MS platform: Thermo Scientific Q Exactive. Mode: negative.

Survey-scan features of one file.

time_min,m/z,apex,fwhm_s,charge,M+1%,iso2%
2.98,529.312,2.0e5,5,-,-,-
2.98,474.147,1.9e5,4,-,-,-
2.98,338.120,1.8e5,8,-,-,-
2.98,514.648,1.7e5,2,-,-,-
2.98,549.212,1.6e5,7,-,-,-
2.98,335.162,1.5e5,4,-,-,-
2.98,568.362,1.5e5,4,-,-,-
2.98,403.188,1.4e5,4,-,-,-
2.98,709.276,1.4e5,4,-,-,-
2.98,406.169,1.4e5,3,-,-,-
2.98,454.227,1.4e5,3,-,-,-
2.98,341.137,1.3e5,3,-,-,-
2.98,469.172,1.3e5,7,-,-,-
2.98,652.383,1.2e5,3,-,-,-
2.99,595.288,1.0e6,4,1,34,-
2.99,568.267,9.3e5,4,1,28,-
2.99,643.288,7.6e5,4,1,38,-
2.99,544.268,6.6e5,4,1,30,-
2.99,159.056,5.9e5,6,-,-,-
2.99,481.313,5.0e5,5,-,-,-
2.99,478.295,3.8e5,5,1,30,-
2.99,440.162,3.7e5,4,-,-,-
2.99,526.294,3.6e5,5,-,-,-
2.99,544.316,3.2e5,5,-,-,-
2.99,367.212,3.0e5,9,-,-,-
2.99,319.176,2.7e5,5,-,-,-
2.99,457.236,2.5e5,6,-,-,-
2.99,428.211,2.5e5,4,-,-,-
2.99,454.111,2.1e5,4,-,-,-
2.99,597.305,1.9e5,4,-,-,-
2.99,174.056,1.9e5,4,-,-,-
2.99,496.268,1.8e5,4,-,-,-
2.99,400.180,1.8e5,5,-,-,-
2.99,559.318,1.6e5,3,-,-,-
2.99,485.634,1.5e5,4,-,-,-
2.99,485.092,1.5e5,4,-,-,-
2.99,468.218,1.5e5,3,-,-,-
2.99,409.236,1.5e5,5,-,-,-
2.99,482.258,1.5e5,4,-,-,-
2.99,158.082,1.4e5,5,-,-,-
2.99,243.046,1.4e5,5,-,-,-
2.99,385.223,1.4e5,3,-,-,-
2.99,399.202,1.4e5,4,-,-,-
2.99,552.329,1.4e5,4,-,-,-
2.99,245.093,1.3e5,5,-,-,-
2.99,383.207,1.3e5,5,-,-,-
2.99,442.159,1.3e5,3,-,-,-
2.99,614.296,1.3e5,3,-,-,-
2.99,391.212,1.3e5,12,-,-,-
2.99,593.367,1.3e5,3,-,-,-
2.99,405.204,1.2e5,4,-,-,-
2.99,317.161,6.6e5,5,1,17,-
2.99,634.317,4.3e5,5,1,34,-
2.99,663.290,3.5e5,4,1,28,-
2.99,620.334,3.3e5,4,1,38,-
2.99,571.288,3.0e5,4,-,-,-
2.99,231.077,2.9e5,8,-,-,-
2.99,608.300,2.9e5,5,1,31,-
2.99,204.066,2.8e5,7,-,-,-
2.99,528.285,2.4e5,4,-,-,-
2.99,369.228,2.3e5,5,-,-,-
2.99,315.145,2.3e5,5,-,-,-
2.99,534.305,2.2e5,5,-,-,-
2.99,241.030,2.0e5,5,-,-,-
2.99,525.302,1.6e5,5,-,-,-
2.99,636.331,1.6e5,5,-,-,-
2.99,181.077,1.6e5,5,-,-,-
2.99,656.370,1.5e5,5,-,-,-
2.99,610.316,1.4e5,4,-,-,-
2.99,294.032,1.3e5,4,-,-,-
2.99,305.175,1.3e5,6,-,-,-
2.99,377.218,1.2e5,4,-,-,-
2.99,173.043,1.2e5,5,-,-,-
3.00,132.868,9.3e5,4,-,-,-
3.00,476.278,9.0e5,5,1,32,-
3.00,305.160,6.9e5,5,-,-,-
3.00,134.865,5.8e5,4,-,-,-
3.00,172.098,4.0e5,6,-,-,-
3.00,504.309,3.5e5,4,1,30,-
3.00,645.304,3.3e5,4,1,31,-
3.00,426.196,3.0e5,4,-,-,-
3.00,331.176,2.4e5,5,-,-,-
3.00,136.863,2.3e5,5,-,-,-
3.00,697.356,1.9e5,4,-,-,-
3.00,285.126,1.9e5,5,-,-,-
3.00,522.252,1.6e5,4,-,-,-
3.00,509.122,1.6e5,5,-,-,-
3.00,628.336,1.6e5,5,-,-,-
3.00,684.401,1.5e5,5,-,-,-
3.00,577.856,1.4e5,4,-,-,-
3.00,460.269,1.3e5,4,-,-,-
3.00,351.102,1.3e5,4,-,-,-
3.00,307.112,8.4e5,4,1,17,-
3.00,514.671,4.4e5,4,2,49,-
3.00,178.051,4.2e5,6,-,-,-
3.00,257.176,3.1e5,5,-,-,-
3.00,175.001,2.5e5,47,-,-,-
3.00,273.171,1.8e5,5,-,-,-
3.00,435.251,1.5e5,4,-,-,-
3.00,300.067,1.4e5,8,-,-,-
3.00,792.529,1.4e5,7,-,-,-
3.01,462.286,9.9e5,6,-,-,-
3.01,224.067,7.8e5,6,1,13,-
3.01,525.664,7.7e5,4,2,42,-
3.01,528.308,6.6e5,4,-,-,-
3.01,524.657,6.3e5,5,2,45,-
3.01,501.665,5.5e5,5,2,56,-
3.01,515.102,5.5e5,6,-,-,-
3.01,604.317,5.0e5,4,1,47,50
3.01,453.281,4.9e5,4,-,-,-
3.01,258.055,4.8e5,6,-,-,-
3.01,513.664,4.7e5,5,2,51,-
3.01,524.298,4.6e5,5,-,-,-
3.01,576.286,4.2e5,4,1,29,-
3.01,605.300,4.1e5,5,-,-,-
3.01,433.235,4.1e5,5,-,-,-
3.01,537.664,3.8e5,5,2,49,-
3.01,125.946,3.7e5,38,-,-,-
3.01,502.273,3.6e5,5,1,36,-
3.01,816.531,3.4e5,6,1,53,-
3.01,261.055,2.4e5,7,-,-,-
3.01,398.104,2.1e5,7,-,-,-
3.01,500.657,2.1e5,4,2,56,-
3.01,98.967,1.8e5,43,-,-,-
3.01,123.902,1.8e5,23,-,-,-
3.01,840.530,1.7e5,6,-,-,-
3.01,357.981,1.7e5,32,-,-,-
3.01,190.051,1.6e5,4,-,-,-
3.01,481.235,1.4e5,4,-,-,-
3.01,271.041,1.4e5,8,-,-,-
3.01,546.314,1.3e5,4,-,-,-
3.01,315.181,1.3e5,4,-,-,-
3.01,99.009,4.6e5,10,-,-,-
3.01,518.101,3.6e5,7,1,24,-
3.01,508.340,2.6e5,5,-,-,-
3.01,606.285,2.5e5,5,1,44,-
3.01,167.061,1.8e5,4,-,-,-
3.01,527.297,1.5e5,5,-,-,-
3.01,408.987,1.3e5,7,-,-,-
3.02,123.949,3.6e5,41,-,-,-
3.02,131.035,3.0e5,13,-,-,-
3.02,496.247,1.7e5,4,-,-,-
3.02,162.842,1.2e5,7,-,-,-
3.02,301.982,6.3e5,14,-,-,-
3.02,173.004,6.3e5,23,-,-,-
3.02,303.146,4.0e5,8,-,-,-
3.02,409.986,2.5e5,9,-,-,-
3.02,108.920,2.1e5,38,-,-,-
3.02,124.991,1.9e5,10,-,-,-
3.02,135.894,1.8e5,21,-,-,-
3.02,127.943,1.4e5,13,-,-,-
3.02,180.078,1.3e5,6,-,-,-
3.02,515.991,1.2e5,10,-,-,-
3.03,73.029,7.2e5,80,-,-,-
3.03,248.979,5.4e5,32,-,-,-
3.03,250.976,3.2e5,32,-,-,-
3.03,166.018,2.3e5,8,-,-,-
3.03,305.976,2.0e5,14,-,-,-
3.03,464.986,1.9e5,36,-,-,-
3.03,407.989,1.8e5,9,-,-,-
3.03,382.486,1.2e5,9,-,-,-
3.03,256.039,1.2e5,17,-,-,-
3.03,354.985,3.5e5,13,-,-,-
3.04,303.979,5.0e5,14,-,-,-
3.04,356.983,3.3e5,13,-,-,-
3.04,355.984,3.0e5,13,-,-,-
3.04,91.967,1.3e5,35,-,-,-
3.05,89.969,7.9e5,36,-,-,-
3.05,246.982,3.4e5,33,-,-,-
3.05,106.923,2.4e5,16,-,-,-
3.05,130.957,2.0e5,34,-,-,-
3.05,331.480,1.8e5,37,-,-,-
3.05,460.992,1.7e5,38,-,-,-
3.05,411.983,1.2e5,7,-,-,-
3.05,299.985,3.0e5,11,-,-,-
3.06,462.989,3.0e5,37,1,34,-
3.06,358.980,1.5e5,11,-,-,-
3.06,371.104,1.4e5,10,-,-,-
3.07,103.040,1.3e5,33,-,-,-
3.07,220.971,1.4e5,14,-,-,-
3.09,218.103,5.6e5,33,-,-,-
3.09,209.934,1.5e5,17,-,-,-
3.09,96.970,4.7e5,36,-,-,-
3.09,329.483,3.3e5,38,-,-,-
3.09,134.047,2.9e5,49,-,-,-
3.09,250.981,2.0e5,19,-,-,-
3.11,94.925,9.1e5,43,-,-,-
3.11,210.931,5.1e5,20,-,-,-
3.11,330.481,2.8e5,37,-,-,-
3.11,172.958,1.7e5,16,-,-,-
3.11,75.008,6.1e5,42,-,-,-
3.11,115.040,2.8e5,55,-,-,-
3.11,105.989,1.2e5,17,-,-,-
3.12,276.978,2.4e5,31,-,-,-
3.12,128.035,1.3e5,44,-,-,-
3.12,199.970,2.5e5,42,-,-,-
3.13,327.485,1.5e5,37,-,-,-
3.13,328.484,3.0e5,37,-,-,-
3.14,286.912,1.9e5,14,-,-,-
3.14,198.954,1.4e5,38,-,-,-
3.14,312.908,1.3e5,29,1,24,-
3.15,116.972,1.3e5,35,-,-,-
3.15,130.087,2.5e5,41,-,-,-
3.18,141.017,7.0e5,38,-,-,-
3.18,96.922,1.6e5,43,-,-,-
3.20,330.919,1.6e5,32,-,-,-
3.28,513.271,2.0e5,11,-,-,-
3.29,99.009,1.9e5,2,-,-,-
3.31,868.606,1.7e5,15,-,-,-
3.33,844.563,3.9e5,15,1,51,43
3.33,792.529,1.6e5,9,1,51,-
3.33,816.531,3.2e5,11,1,50,36
3.33,840.531,1.5e5,10,1,50,40
3.33,840.575,1.3e5,11,1,52,-
3.44,173.004,4.8e5,12,-,-,-
3.44,99.009,2.0e5,10,-,-,-
3.44,241.073,1.7e5,10,1,16,-
3.56,179.038,5.4e5,16,-,-,-
3.65,292.622,1.4e5,22,-,-,-
3.68,219.175,2.1e5,138,-,-,-
3.73,286.622,1.3e5,21,-,-,-
3.78,112.988,1.6e5,62,-,-,-
3.79,179.038,3.9e5,5,-,-,-
3.82,279.614,5.5e5,24,2,33,-
3.83,280.622,1.7e5,24,2,35,-
3.87,179.038,3.7e5,116,-,-,-
3.90,116.004,3.0e5,222,-,-,-
3.90,118.001,2.0e5,222,-,-,-
3.93,195.139,1.7e5,21,1,14,-
4.01,186.103,4.6e5,187,-,-,-
4.01,126.905,5.2e5,60,-,-,-
4.04,329.152,3.4e5,14,1,19,-
4.08,189.004,5.4e5,26,-,-,-
4.10,161.009,2.7e5,36,-,-,-
4.11,144.035,1.5e5,216,-,-,-
4.12,155.107,6.8e5,10,1,11,-
4.12,117.019,4.4e5,40,-,-,-
4.13,172.040,1.4e5,15,-,-,-
4.13,250.001,3.5e5,15,-,-,-
4.13,158.126,1.7e5,7,-,-,-
4.13,295.609,1.5e5,23,-,-,-
4.14,723.478,2.4e5,12,2,92,-
4.14,250.993,1.4e5,16,-,-,-
4.16,223.996,3.0e5,16,1,7,-
4.16,159.030,1.2e5,21,-,-,-
4.18,153.092,2.8e5,9,-,-,-
4.18,190.014,1.4e5,16,-,-,-
4.19,179.035,2.5e5,11,-,-,-
4.19,101.024,8.0e5,16,-,-,-
4.19,135.971,1.6e5,165,-,-,-
4.21,333.091,2.0e5,8,1,17,-
4.21,555.272,5.7e5,8,1,31,6
4.22,177.040,1.9e5,13,-,-,-
4.23,183.066,1.8e5,18,-,-,-
4.25,507.272,1.6e5,8,1,31,-
4.25,129.092,4.5e5,8,1,8,-
4.26,265.075,4.9e5,8,1,9,-
4.26,267.090,3.3e5,8,1,9,-
4.26,241.030,1.6e5,8,-,-,-
4.26,255.052,1.4e5,5,-,-,-
4.27,790.538,3.5e5,5,1,53,29
4.27,762.507,2.8e5,5,1,50,-
4.27,764.523,1.7e5,5,1,54,-
4.28,512.268,6.7e5,12,1,29,-
4.28,738.507,2.5e5,5,1,41,14
4.28,215.015,1.6e5,9,-,-,-
4.28,742.538,1.6e5,6,1,45,-
4.29,95.025,6.0e5,7,1,5,-
4.30,845.566,3.4e5,7,1,81,33
4.30,426.185,1.6e5,5,1,27,34
4.30,840.575,1.5e5,5,1,48,-
4.31,868.606,2.4e5,7,1,54,19
4.31,844.563,6.6e5,7,-,-,-
4.31,840.531,2.0e5,6,1,54,-
4.31,868.561,1.5e5,6,1,55,41
4.32,816.531,4.4e5,6,1,48,34
4.35,820.563,2.0e5,10,-,-,-
4.37,792.529,2.1e5,7,1,48,34
4.47,208.934,2.2e5,88,-,-,-
4.47,222.010,2.0e5,177,-,-,-
4.47,121.040,1.6e5,18,-,-,-
4.47,171.004,1.7e5,225,-,-,-
4.49,224.007,2.8e5,171,-,-,-
4.49,226.004,1.3e5,155,-,-,-
4.70,169.007,1.8e5,226,-,-,-
4.81,105.989,1.3e5,175,-,-,-
4.85,255.985,1.3e5,33,-,-,-
5.15,148.040,1.9e5,111,-,-,-
6.24,153.981,2.1e5,49,-,-,-
6.58,122.061,1.7e5,86,-,-,-
6.68,138.056,2.9e5,83,-,-,-
6.71,151.059,1.3e5,83,-,-,-
6.74,166.051,4.6e5,91,-,-,-
7.01,221.154,2.2e5,13,1,15,-
7.01,236.105,3.4e5,13,1,17,-
7.03,515.326,1.6e5,44,-,-,-
7.16,592.225,2.2e5,5,1,38,-
7.16,254.623,1.3e5,4,-,-,-
7.17,286.604,7.3e5,4,2,35,-
7.17,265.075,1.7e5,9,-,-,-
7.17,294.601,3.6e5,4,2,40,-
7.17,83.025,2.8e5,8,-,-,-
7.17,241.030,2.7e5,7,-,-,-
7.17,348.177,2.5e5,4,-,-,-
7.17,356.175,1.5e5,5,-,-,-
7.18,328.161,5.3e5,3,2,35,-
7.18,341.170,3.8e5,3,2,39,-
7.18,208.986,3.2e5,53,-,-,-
7.18,335.152,2.2e5,3,-,-,-
7.18,289.616,1.8e5,3,-,-,-
7.18,243.046,1.8e5,8,-,-,-
7.18,263.130,1.6e5,3,-,-,-
7.18,329.170,3.1e5,3,2,33,-
7.18,314.081,2.7e5,3,-,-,-
7.18,161.009,2.6e5,3,-,-,-
7.18,294.619,1.6e5,3,-,-,-
7.18,327.154,1.5e5,4,-,-,-
7.18,242.176,1.3e5,4,-,-,-
7.18,327.181,1.2e5,4,-,-,-
7.19,602.345,9.9e5,3,1,30,-
7.19,296.617,9.9e5,10,-,-,-
7.19,554.345,9.1e5,3,1,28,-
7.19,885.548,8.9e5,4,1,51,19
7.19,117.019,4.4e5,4,-,-,-
7.19,582.377,4.1e5,3,1,32,-
7.19,189.004,3.8e5,4,-,-,-
7.19,528.308,3.6e5,4,1,31,-
7.19,467.155,3.3e5,3,1,27,-
7.19,604.318,3.2e5,4,1,38,38
7.19,514.663,2.8e5,3,-,-,-
7.19,576.286,2.6e5,4,1,42,-
7.19,478.294,2.3e5,4,-,-,-
7.19,626.346,2.3e5,3,-,-,-
7.19,544.316,2.3e5,4,1,31,37
7.19,504.309,1.9e5,4,-,-,-
7.19,488.247,1.8e5,3,-,-,-
7.19,296.607,1.8e5,5,2,53,-
7.19,526.295,1.7e5,4,-,-,-
7.19,327.959,1.5e5,3,-,-,-
7.19,460.216,1.5e5,3,-,-,-
7.19,446.200,1.5e5,3,-,-,-
7.19,348.679,1.4e5,4,-,-,-
7.19,226.012,1.4e5,29,-,-,-
7.19,490.264,1.3e5,3,-,-,-
7.19,411.204,1.2e5,5,-,-,-
7.19,336.159,4.2e5,4,2,39,-
7.19,142.998,3.7e5,31,-,-,-
7.19,343.149,2.7e5,4,2,32,-
7.19,317.160,2.1e5,3,-,-,-
7.19,513.914,2.1e5,2,-,-,-
7.19,503.132,1.3e5,4,-,-,-
7.19,457.236,1.2e5,4,-,-,-
7.19,134.894,1.2e5,8,-,-,-
7.20,476.278,5.5e5,4,1,29,-
7.20,544.267,2.7e5,5,1,34,-
7.20,498.262,1.7e5,6,-,-,-
7.20,528.284,1.7e5,4,-,-,-
7.20,508.340,1.5e5,4,-,-,-
7.20,645.303,1.3e5,4,-,-,-
7.20,271.041,1.2e5,6,-,-,-
7.20,834.528,1.2e5,5,-,-,-
7.20,599.319,8.7e5,5,1,34,8
7.20,568.267,4.1e5,5,1,35,-
7.20,643.288,3.3e5,4,1,39,-
7.20,192.066,3.0e5,11,-,-,-
7.20,433.235,2.0e5,4,-,-,-
7.20,810.528,1.6e5,5,1,52,-
7.20,218.034,1.2e5,45,-,-,-
7.21,226.996,4.9e5,23,-,-,-
7.21,99.009,1.8e5,18,-,-,-
7.21,260.104,1.6e5,6,-,-,-
7.21,228.993,1.4e5,22,-,-,-
7.21,410.200,4.1e5,5,-,-,-
7.21,524.298,3.2e5,5,-,-,-
7.22,595.289,3.8e5,4,1,31,-
7.22,514.658,2.7e5,2,-,-,-
7.22,208.934,2.2e5,30,-,-,-
7.22,595.497,1.7e5,45,-,-,-
7.22,545.489,1.5e5,6,-,-,-
7.22,531.283,1.5e5,3,-,-,-
7.22,784.003,1.3e5,25,-,-,-
7.22,622.997,1.5e5,22,-,-,-
7.23,462.323,2.7e5,47,-,-,-
7.23,305.160,2.1e5,5,-,-,-
7.23,596.495,2.0e5,48,-,-,-
7.26,297.118,2.9e5,10,-,-,-
7.26,624.994,1.4e5,17,-,-,-
7.28,598.492,1.5e5,12,-,-,-
7.29,586.661,1.4e5,3,-,-,-
7.34,173.004,5.3e5,226,-,-,-
7.34,945.009,1.2e5,7,-,-,-
7.35,330.919,1.4e5,25,-,-,-
7.36,231.077,1.6e5,8,-,-,-
7.37,661.275,2.4e5,6,1,38,-
7.38,221.034,4.4e5,52,-,-,-
7.39,530.278,5.0e5,8,1,33,-
7.39,258.921,1.5e5,28,-,-,-
7.40,944.010,2.0e5,44,-,-,-
7.42,100.004,2.5e5,13,-,-,-
7.42,143.027,1.3e5,3,-,-,-
